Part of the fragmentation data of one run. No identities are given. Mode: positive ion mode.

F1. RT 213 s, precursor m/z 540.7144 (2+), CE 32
mass/charge | 84.0447 | 84.0808 | 101.0709 | 129.1023 | 186.1239 | 187.1450 | 227.0661 | 532.2805 | 540.7147 | 549.1553
Int. | 80 | 170 | 86 | 290 | 60 | 62 | 75 | 135 | 999 | 222

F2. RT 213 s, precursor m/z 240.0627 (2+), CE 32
mass/charge | 60.0219 | 75.0441 | 112.9910 | 113.0346 | 150.9820 | 159.0324 | 168.9934 | 211.0024 | 223.0020 | 253.0106
Int. | 522 | 999 | 654 | 928 | 538 | 739 | 813 | 514 | 821 | 524

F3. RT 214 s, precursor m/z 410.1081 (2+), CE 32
mass/charge | 57.0337 | 75.0442 | 113.0345 | 129.1019 | 133.0491 | 215.0440 | 263.0084 | 264.0525 | 337.0789 | 395.0501
Int. | 363 | 999 | 382 | 383 | 640 | 721 | 415 | 699 | 611 | 826

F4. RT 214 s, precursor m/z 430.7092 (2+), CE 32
mass/charge | 84.0442 | 84.0813 | 86.0962 | 101.0710 | 110.0714 | 129.1018 | 130.0500 | 147.0763 | 201.1248 | 262.1066
Int. | 976 | 765 | 274 | 383 | 367 | 890 | 919 | 999 | 263 | 280

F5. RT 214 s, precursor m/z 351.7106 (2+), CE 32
mass/charge | 72.0810 | 84.0811 | 86.0964 | 129.1023 | 185.1648 | 186.1247 | 213.1608 | 257.1607 | 344.1938 | 490.2623
Int. | 402 | 205 | 999 | 870 | 995 | 291 | 276 | 173 | 172 | 540

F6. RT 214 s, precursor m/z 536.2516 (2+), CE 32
mass/charge | 110.0714 | 253.0928 | 421.7160 | 462.2405 | 472.2090 | 527.2480 | 527.7393 | 536.2523 | 590.3391 | 705.3691
Int. | 521 | 103 | 254 | 87 | 86 | 110 | 154 | 999 | 106 | 114

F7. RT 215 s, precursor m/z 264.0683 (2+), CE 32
mass/charge | 84.0446 | 102.0551 | 219.0527 | 232.0598 | 241.0656 | 242.0552 | 255.0626 | 264.0680 | 290.0453 | 308.0543
Int. | 914 | 592 | 710 | 227 | 636 | 586 | 345 | 999 | 216 | 265

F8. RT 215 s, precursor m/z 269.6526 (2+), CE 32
mass/charge | 84.0809 | 110.0714 | 112.1133 | 129.1033 | 156.0780 | 180.0127 | 241.0272 | 247.6593 | 251.1501 | 277.1634
Int. | 110 | 999 | 97 | 80 | 110 | 234 | 85 | 158 | 187 | 85

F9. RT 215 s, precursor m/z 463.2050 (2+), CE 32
mass/charge | 84.0444 | 84.0807 | 101.0709 | 106.0500 | 110.0713 | 129.1025 | 136.0762 | 159.0915 | 217.0820 | 324.1376
Int. | 999 | 859 | 280 | 971 | 998 | 586 | 420 | 333 | 345 | 433

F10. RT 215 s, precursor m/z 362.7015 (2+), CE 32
mass/charge | 72.0811 | 86.0963 | 110.0716 | 185.1667 | 201.1222 | 213.1603 | 362.6982 | 512.2477
Int. | 250 | 759 | 341 | 237 | 999 | 236 | 360 | 369

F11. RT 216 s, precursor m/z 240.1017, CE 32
mass/charge | 120.0116 | 132.9757 | 150.9860 | 181.9168 | 226.0487 | 227.0213 | 228.9998 | 240.1033
Int. | 23 | 25 | 24 | 68 | 91 | 50 | 37 | 999

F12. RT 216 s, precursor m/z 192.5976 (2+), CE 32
mass/charge | 70.0288 | 84.9597 | 86.0963 | 110.0713 | 127.9560 | 145.9665 | 156.0772 | 161.0121 | 177.9565 | 269.1612
Int. | 932 | 501 | 607 | 999 | 532 | 932 | 476 | 452 | 877 | 622

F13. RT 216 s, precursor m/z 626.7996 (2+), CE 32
mass/charge | 110.0709 | 129.1028 | 136.0757 | 432.2215 | 553.7706 | 562.7707 | 563.2701 | 617.8030 | 618.2923 | 626.7996
Int. | 35 | 32 | 123 | 24 | 34 | 113 | 50 | 30 | 48 | 999

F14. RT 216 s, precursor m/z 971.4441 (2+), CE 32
mass/charge | 164.1184 | 209.1399 | 237.1349 | 334.1508 | 652.2672 | 962.4279 | 962.9219 | 971.4313 | 1038.5322 | 1290.6133
Int. | 50 | 108 | 56 | 26 | 37 | 37 | 49 | 999 | 35 | 49

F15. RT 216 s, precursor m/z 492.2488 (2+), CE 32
mass/charge | 84.0808 | 86.0966 | 110.0714 | 129.1026 | 133.0610 | 249.0990 | 266.1249 | 426.7049 | 483.7351 | 492.2496
Int. | 173 | 215 | 751 | 297 | 214 | 118 | 130 | 138 | 184 | 999

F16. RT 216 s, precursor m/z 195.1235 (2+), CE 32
mass/charge | 84.0445 | 84.0809 | 84.9597 | 105.9349 | 125.0719 | 140.6044 | 149.9613 | 163.6073 | 167.9719 | 238.1553
Int. | 255 | 271 | 196 | 575 | 193 | 335 | 999 | 307 | 248 | 340

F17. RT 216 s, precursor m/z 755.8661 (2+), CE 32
mass/charge | 110.0712 | 129.1023 | 157.0966 | 216.0975 | 261.1559 | 332.1958 | 746.8676 | 747.3507 | 755.8693 | 812.4465
Int. | 68 | 89 | 31 | 34 | 37 | 27 | 60 | 61 | 999 | 24

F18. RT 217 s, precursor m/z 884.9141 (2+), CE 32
mass/charge | 812.3572 | 812.8478 | 820.8678 | 821.3676 | 821.8541 | 862.9060 | 863.3967 | 875.9197 | 876.4030 | 884.9020
Int. | 94 | 43 | 134 | 99 | 28 | 34 | 40 | 46 | 56 | 999

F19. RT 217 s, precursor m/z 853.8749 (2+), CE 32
mass/charge | 138.0552 | 159.0774 | 253.0934 | 645.8002 | 646.3074 | 763.8259 | 844.8442 | 845.3700 | 853.8627 | 957.4350
Int. | 60 | 35 | 50 | 62 | 41 | 41 | 44 | 81 | 999 | 84

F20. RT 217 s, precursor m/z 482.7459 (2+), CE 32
mass/charge | 84.0444 | 110.0714 | 136.0753 | 164.1177 | 165.0550 | 182.0811 | 209.1396 | 237.1353 | 478.7129 | 482.7442
Int. | 231 | 999 | 289 | 99 | 98 | 113 | 227 | 112 | 142 | 187

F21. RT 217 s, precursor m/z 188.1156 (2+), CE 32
mass/charge | 70.0287 | 84.0810 | 86.0961 | 101.0707 | 102.0737 | 129.1025 | 144.1223 | 145.9983 | 173.9932 | 260.1951
Int. | 653 | 540 | 499 | 235 | 293 | 313 | 253 | 225 | 999 | 390

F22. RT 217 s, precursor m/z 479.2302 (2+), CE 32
mass/charge | 110.0714 | 225.0984 | 236.0664 | 253.0930 | 421.7168 | 462.2425 | 470.2247 | 479.2302 | 590.3401 | 705.3675
Int. | 516 | 166 | 120 | 450 | 242 | 112 | 193 | 999 | 124 | 156

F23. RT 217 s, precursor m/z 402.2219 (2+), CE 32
mass/charge | 70.0651 | 74.0601 | 84.0446 | 102.0549 | 222.6554 | 230.6350 | 287.1769 | 345.6799 | 346.1804 | 402.2217
Int. | 62 | 119 | 100 | 83 | 74 | 65 | 108 | 366 | 88 | 999

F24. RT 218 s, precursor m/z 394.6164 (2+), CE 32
mass/charge | 84.0443 | 102.0547 | 110.0714 | 242.5695 | 307.0921 | 321.0913 | 330.0931 | 371.6161 | 385.6105 | 394.6165
Int. | 274 | 257 | 184 | 105 | 199 | 156 | 237 | 125 | 220 | 999

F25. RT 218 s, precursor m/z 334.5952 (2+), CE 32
mass/charge | 84.0443 | 104.1075 | 130.0654 | 139.0842 | 201.1234 | 214.0600 | 227.5654 | 250.5689 | 306.0817 | 334.5946
Int. | 253 | 213 | 211 | 218 | 289 | 215 | 588 | 853 | 205 | 999

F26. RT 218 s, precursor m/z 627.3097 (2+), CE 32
mass/charge | 110.0714 | 129.1023 | 378.1421 | 465.1756 | 518.2497 | 574.7952 | 575.2870 | 618.3009 | 618.8036 | 627.3099
Int. | 333 | 325 | 127 | 63 | 93 | 166 | 78 | 87 | 66 | 999

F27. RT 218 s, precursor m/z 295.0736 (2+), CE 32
mass/charge | 97.0288 | 112.0508 | 132.0805 | 152.0564 | 159.0911 | 208.8820 | 214.9994 | 218.8668 | 236.8778 | 250.8916
Int. | 254 | 814 | 86 | 999 | 97 | 143 | 84 | 101 | 193 | 149

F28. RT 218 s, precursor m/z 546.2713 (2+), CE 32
mass/charge | 84.0443 | 84.0808 | 102.0549 | 110.0713 | 129.0654 | 129.1021 | 204.1348 | 240.0982 | 245.0363 | 315.0804
Int. | 799 | 458 | 457 | 868 | 933 | 999 | 451 | 678 | 431 | 951

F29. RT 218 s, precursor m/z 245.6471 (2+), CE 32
mass/charge | 70.0652 | 85.0107 | 102.0373 | 113.0349 | 116.0707 | 117.0740 | 156.0479 | 183.9126 | 202.0535
Int. | 152 | 154 | 820 | 59 | 999 | 54 | 170 | 124 | 136

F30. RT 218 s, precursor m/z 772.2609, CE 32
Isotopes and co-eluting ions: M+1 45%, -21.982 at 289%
mass/charge | 72.0810 | 84.0443 | 129.1026 | 216.0589 | 302.7845 | 383.1609 | 422.1268 | 772.2556
Int. | 266 | 215 | 367 | 195 | 283 | 220 | 233 | 999

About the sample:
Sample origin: Homo sapiens
Acquired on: Thermo Q Exactive HF-X Orbitrap
Preparation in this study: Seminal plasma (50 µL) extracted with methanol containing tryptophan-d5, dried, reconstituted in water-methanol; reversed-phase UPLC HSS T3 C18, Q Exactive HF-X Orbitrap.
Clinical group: normal semen quality
Birth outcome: Live birth
Material: seminal plasma
Sample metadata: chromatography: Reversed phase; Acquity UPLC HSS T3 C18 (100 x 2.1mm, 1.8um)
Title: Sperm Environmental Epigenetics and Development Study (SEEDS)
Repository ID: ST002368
